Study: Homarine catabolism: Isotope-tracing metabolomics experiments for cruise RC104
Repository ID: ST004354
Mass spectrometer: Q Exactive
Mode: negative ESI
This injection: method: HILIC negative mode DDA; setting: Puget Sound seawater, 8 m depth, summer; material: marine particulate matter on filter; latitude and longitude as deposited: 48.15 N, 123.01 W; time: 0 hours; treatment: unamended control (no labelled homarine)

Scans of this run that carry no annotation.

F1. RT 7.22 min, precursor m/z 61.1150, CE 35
60.9918; 100

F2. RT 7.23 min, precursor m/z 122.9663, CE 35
95.0600; 18
82.0286; 25
81.0445; 100
79.9560; 29
75.8785; 15
60.9918; 24
59.9840; 20
58.0286; 12
56.9945; 88
51.9963; 13

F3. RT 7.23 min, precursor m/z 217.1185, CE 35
200.2372; 64
195.0400; 69
182.9303; 74
150.9585; 63
145.0114; 100
82.0396; 63
61.0692; 61

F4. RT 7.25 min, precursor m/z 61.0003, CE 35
60.9919; 100

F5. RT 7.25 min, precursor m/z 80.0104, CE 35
72.6427; 42
67.2874; 38
65.8613; 40
64.6417; 40
63.9612; 71
63.5597; 36
61.9693; 100
58.8863; 39
56.8704; 38
52.7525; 42

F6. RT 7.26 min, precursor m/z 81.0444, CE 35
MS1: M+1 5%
81.0445; 100
65.0133; 20
64.0180; 5

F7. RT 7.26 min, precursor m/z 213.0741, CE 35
213.0779; 100
157.0151; 3
149.1154; 12
147.0998; 8
142.0042; 5
141.0005; 3
93.0527; 4
92.0493; 3
64.9690; 22
63.9612; 11

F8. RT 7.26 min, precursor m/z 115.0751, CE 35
115.0752; 100
109.0321; 4
97.9299; 7
97.0283; 5
74.9925; 12
73.0395; 8
71.0490; 14
71.0126; 11

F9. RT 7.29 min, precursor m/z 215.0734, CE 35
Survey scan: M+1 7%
215.0736; 100
149.1154; 15
148.9607; 3
147.0998; 8
144.0079; 4
143.9997; 5
142.9962; 4
93.0527; 4
66.9648; 22
65.9570; 11

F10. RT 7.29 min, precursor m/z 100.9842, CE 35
84.9498; 16
79.0653; 14
74.9926; 62
60.9918; 66
58.0287; 26
56.9945; 100

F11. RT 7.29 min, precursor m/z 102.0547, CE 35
102.0548; 100
73.0282; 78
61.9871; 35

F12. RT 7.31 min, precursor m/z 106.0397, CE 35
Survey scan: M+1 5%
106.0398; 100
72.9779; 1
72.9636; 1
69.9279; 1
67.0450; 1
67.0104; 1
65.0132; 12
64.0180; 9
59.9952; 6
58.8949; 1
